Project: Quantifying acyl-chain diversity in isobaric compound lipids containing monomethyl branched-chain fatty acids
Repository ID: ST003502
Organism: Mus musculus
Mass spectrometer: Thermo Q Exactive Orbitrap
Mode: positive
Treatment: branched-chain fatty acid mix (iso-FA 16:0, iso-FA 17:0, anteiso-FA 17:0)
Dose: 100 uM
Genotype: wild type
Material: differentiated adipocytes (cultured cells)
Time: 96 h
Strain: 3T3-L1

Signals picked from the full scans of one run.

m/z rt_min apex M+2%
656.4523 2.69 4.5e5 -
384.2579 2.69 4.5e5 -
622.4306 2.69 4.4e5 -
597.7506 2.69 4.4e5 -
241.1403 2.69 4.2e5 -
816.5634 2.69 4.0e5 -
607.7588 2.69 4.0e5 -
599.1666 2.69 4.0e5 -
486.3446 2.69 3.9e5 -
486.3268 2.69 3.8e5 -
735.0097 2.69 3.8e5 -
642.9458 2.69 3.8e5 -
602.6704 2.69 3.8e5 -
852.5878 2.69 3.8e5 -
664.7106 2.69 3.7e5 -
785.5412 2.69 3.7e5 -
661.7908 2.69 3.6e5 -
845.9145 2.69 3.6e5 -
628.1870 2.69 3.6e5 -
500.3420 2.69 3.5e5 -
593.0839 2.69 3.5e5 -
851.2507 2.69 3.5e5 -
661.2072 2.69 3.4e5 -
841.2456 2.69 3.4e5 -
609.9213 2.69 3.4e5 -
457.3237 2.69 3.3e5 -
793.2118 2.69 3.3e5 -
584.4080 2.69 3.2e5 -
578.4038 2.69 3.2e5 -
858.5895 2.69 3.2e5 -
606.6712 2.69 3.2e5 -
598.9178 2.69 3.1e5 -
679.4667 2.69 3.1e5 -
953.6547 2.69 3.0e5 -
829.5713 2.69 3.0e5 -
653.9521 2.69 3.0e5 -
643.1939 2.69 3.0e5 -
628.4354 2.69 3.0e5 -
563.7282 2.69 2.9e5 -
580.9018 2.69 2.8e5 -
635.6905 2.69 2.8e5 -
631.9365 2.69 2.7e5 -
808.0559 2.69 2.7e5 -
682.9702 2.69 2.7e5 -
646.6973 2.69 2.7e5 -
657.7032 2.69 2.6e5 -
602.9158 2.69 2.6e5 -
672.4636 2.69 2.5e5 -
896.6140 2.69 2.5e5 -
613.9272 2.69 2.4e5 -
931.6423 2.69 2.4e5 -
982.6707 2.69 2.4e5 -
875.2659 2.69 2.4e5 -
881.1037 2.69 2.4e5 -
340.2321 2.69 2.1e5 -
617.4329 2.71 1.3e6 -
646.4528 2.71 1.1e6 -
665.7958 2.71 8.3e5 -
685.1432 2.71 7.5e5 -
414.3054 2.71 7.5e5 -
588.4134 2.71 7.4e5 -
699.8188 2.71 7.3e5 -
680.4720 2.71 7.2e5 -
668.4682 2.71 7.1e5 -
516.3735 2.71 6.6e5 -
733.8415 2.71 6.3e5 -
617.0979 2.71 6.3e5 -
595.4204 2.71 6.2e5 -
695.1504 2.71 6.1e5 -
865.5954 2.71 6.0e5 -
566.3996 2.71 5.9e5 -
631.7731 2.71 5.9e5 -
646.7832 2.71 5.9e5 -
763.1939 2.71 5.6e5 -
544.3868 2.71 5.1e5 -
782.5395 2.71 5.0e5 -
515.3654 2.71 5.0e5 -
741.5151 2.71 4.8e5 -
777.8697 2.71 4.6e5 -
568.3997 2.71 4.6e5 -
909.6230 2.71 4.5e5 -
767.8636 2.71 4.4e5 -
801.8865 2.71 4.3e5 -
811.8922 2.71 4.1e5 -
797.2164 2.71 4.1e5 -
690.9833 2.71 4.0e5 -
938.6440 2.71 4.0e5 -
617.9362 2.71 3.8e5 -
635.4406 2.71 3.7e5 -
916.6307 2.71 3.6e5 -
442.3009 2.71 3.5e5 -
793.0513 2.71 3.5e5 -
967.6634 2.71 3.4e5 -
591.6639 2.71 3.4e5 -
653.7043 2.71 3.2e5 -
569.3977 2.71 3.2e5 -
638.9435 2.71 3.2e5 -
831.2387 2.71 3.2e5 -
860.5913 2.71 3.2e5 -
764.0304 2.71 3.1e5 -
835.9098 2.71 3.1e5 -
815.0642 2.71 3.1e5 -
855.9211 2.71 2.9e5 -
620.9312 2.71 2.9e5 -
464.3319 2.71 2.9e5 -
887.6100 2.71 2.9e5 -
837.0774 2.71 2.9e5 -
498.2325 2.71 2.8e5 -
549.0530 2.71 2.6e5 -
1011.6928 2.71 2.6e5 -
587.9091 2.71 2.5e5 -
960.6613 2.71 2.5e5 -
544.3690 2.71 2.4e5 -
534.3777 2.71 2.3e5 -
346.2522 2.72 1.1e6 -
704.4929 2.72 9.9e5 -
748.5199 2.72 9.6e5 -
670.4675 2.72 8.0e5 -
602.4259 2.72 7.9e5 -
821.5691 2.72 7.9e5 -
651.1205 2.72 7.7e5 -
719.1658 2.72 7.7e5 -
714.4954 2.72 7.5e5 -
738.5131 2.72 6.2e5 -
587.7472 2.72 5.7e5 -
848.7693 2.72 5.7e5 -
822.7529 2.72 5.7e5 -
894.6162 2.72 5.6e5 -
753.1885 2.72 5.5e5 -
850.7842 2.72 5.4e5 -
787.5454 2.72 5.3e5 -
820.7381 2.72 5.3e5 -
251.1848 2.72 5.2e5 -
720.0038 2.72 4.7e5 -
843.5829 2.72 4.5e5 -
772.5356 2.72 4.3e5 -
872.6035 2.72 4.3e5 -
770.5359 2.72 4.2e5 -
821.8979 2.72 4.2e5 -
285.1663 2.72 4.0e5 -
553.7246 2.72 3.9e5 -
353.2527 2.72 3.7e5 -
583.0754 2.72 3.4e5 -
616.9298 2.72 3.3e5 -
826.5693 2.72 3.2e5 -
945.6514 2.72 3.1e5 -
594.9165 2.72 3.1e5 -
569.6505 2.72 3.0e5 -
620.6845 2.72 2.9e5 -
649.9519 2.72 2.9e5 -
996.6853 2.72 2.8e5 -
398.2739 2.72 2.8e5 -
631.6913 2.72 2.8e5 -
989.6785 2.72 2.7e5 -
456.3163 2.72 2.5e5 -
584.1613 2.72 2.4e5 -
1018.6975 2.72 2.3e5 -
609.6782 2.72 2.2e5 -
1048.2204 2.72 2.2e5 -
573.4067 2.74 7.9e5 -
689.8151 2.74 7.7e5 -
636.4449 2.74 7.1e5 -
655.7924 2.74 6.9e5 -
709.1622 2.74 6.6e5 -
621.7698 2.74 6.2e5 -
723.8375 2.74 5.7e5 -
850.5895 2.74 5.4e5 -
472.3472 2.74 5.1e5 -
697.4882 2.74 5.0e5 -
624.4410 2.74 4.9e5 -
923.6377 2.74 4.7e5 -
743.1848 2.74 4.6e5 -
726.5097 2.74 4.6e5 -
799.5568 2.74 4.6e5 -
757.8601 2.74 4.2e5 -
573.0716 2.74 3.7e5 -
806.8930 2.74 3.6e5 -
777.2073 2.74 3.5e5 -
822.0717 2.74 3.4e5 -
749.0246 2.74 3.3e5 -
791.8823 2.74 3.1e5 -
326.2322 2.74 2.9e5 -
1025.7061 2.74 2.8e5 -
840.9151 2.74 2.6e5 -
598.6716 2.74 2.6e5 -
974.6715 2.74 2.5e5 -
583.9101 2.74 2.3e5 -
392.2329 2.74 2.3e5 -
522.3736 2.74 2.2e5 -
694.8211 2.75 6.3e5 -
641.1171 2.75 6.0e5 -
626.4413 2.75 5.0e5 -
607.0943 2.75 4.9e5 -
370.2793 2.75 4.3e5 -
879.6112 2.75 3.9e5 -
901.6251 2.75 3.7e5 -
762.8669 2.75 3.1e5 -
1003.6932 2.75 3.0e5 -
811.5650 2.75 2.2e5 -
675.1395 2.76 7.1e5 -
